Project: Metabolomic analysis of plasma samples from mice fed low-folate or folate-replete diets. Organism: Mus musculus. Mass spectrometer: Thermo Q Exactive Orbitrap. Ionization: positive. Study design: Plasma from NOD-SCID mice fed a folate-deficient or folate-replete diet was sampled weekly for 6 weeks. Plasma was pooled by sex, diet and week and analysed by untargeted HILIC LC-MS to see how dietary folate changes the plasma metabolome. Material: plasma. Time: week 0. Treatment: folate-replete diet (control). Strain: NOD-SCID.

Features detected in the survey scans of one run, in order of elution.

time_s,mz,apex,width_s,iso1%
457,211.105,9.3e5,11,-
457,126.091,4.7e5,13,-
457,141.066,4.0e5,20,-
457,213.123,3.6e5,43,-
457,963.914,2.1e5,17,-
457,832.582,1.6e5,15,-
457,107.644,1.2e5,6,-
457,120.066,1.1e5,12,-
459,122.081,9.2e5,12,-
459,871.725,6.3e5,8,-
459,84.081,3.1e5,14,-
459,113.035,2.7e5,12,-
459,182.072,2.6e5,9,-
459,963.475,2.6e5,9,-
459,87.399,1.7e5,13,-
459,759.015,1.4e5,9,-
459,95.024,1.2e5,9,-
459,496.340,1.1e5,9,-
459,447.346,1.1e5,9,-
459,227.048,1.1e5,9,-
459,107.842,1.1e5,11,-
459,656.168,9.7e4,9,-
460,255.134,6.8e5,14,15
460,159.157,6.8e5,22,-
460,948.239,1.4e5,14,-
460,242.019,1.1e5,7,-
461,968.140,1.1e6,19,-
461,972.589,6.9e5,15,-
461,236.073,6.2e5,30,-
461,969.585,3.4e5,11,-
461,807.276,3.3e5,17,-
461,175.058,3.2e5,8,-
461,973.359,2.3e5,13,-
461,155.071,1.6e5,8,-
462,797.249,9.0e5,15,48
462,118.065,8.3e5,12,-
462,204.063,4.7e5,12,-
462,137.060,4.0e5,13,-
462,95.049,2.8e5,14,-
462,988.594,2.7e5,9,-
462,212.081,2.6e5,17,-
462,794.482,1.8e5,7,-
462,260.058,1.8e5,11,-
462,289.139,1.7e5,15,-
462,107.049,1.6e5,13,-
462,172.097,1.3e5,17,-
462,204.134,1.2e5,9,-
462,110.071,1.2e5,13,-
463,226.045,9.4e5,18,-
463,173.082,5.9e5,13,-
463,121.065,4.9e5,12,-
463,91.054,4.6e5,13,-
463,183.078,2.7e5,11,-
463,241.116,2.6e5,9,-
463,129.092,2.5e5,17,-
463,775.306,1.8e5,13,-
463,194.113,1.7e5,11,-
463,231.170,1.6e5,9,-
463,964.025,1.4e5,9,-
463,137.073,1.3e5,5,-
463,107.595,1.2e5,12,-
465,144.096,5.8e5,13,-
465,437.133,1.8e5,12,-
465,193.095,1.2e5,22,-
465,87.511,8.2e4,7,-
466,875.530,9.3e5,32,-
466,223.108,2.0e5,15,-
467,875.630,7.5e5,19,-
467,971.254,3.6e5,12,-
467,304.150,2.3e5,14,-
467,124.039,2.2e5,11,-
467,256.081,2.1e5,8,-
467,214.119,1.8e5,8,-
467,97.069,1.2e5,12,-
468,972.256,7.7e5,19,-
468,972.366,4.6e5,6,-
468,834.517,3.3e5,13,-
468,963.808,1.9e5,8,-
468,129.064,1.8e5,12,-
468,107.818,1.3e5,24,-
469,969.140,1.1e6,27,-
469,794.300,6.9e5,28,-
469,834.917,3.0e5,7,-
469,134.081,2.4e5,32,-
469,948.469,2.1e5,7,-
469,190.144,1.7e5,7,-
470,971.030,9.4e5,33,32
470,794.573,4.3e5,9,-
470,90.055,2.2e5,12,-
470,808.280,1.7e5,14,-
472,794.390,9.3e5,9,-
472,115.050,5.7e5,14,-
472,180.069,4.3e5,11,-
472,966.693,3.4e5,30,-
473,794.208,9.8e5,18,-
473,794.482,4.9e5,27,-
473,795.847,3.9e5,6,-
473,734.568,2.2e5,19,-
473,107.632,1.6e5,22,-
473,107.830,1.4e5,20,-
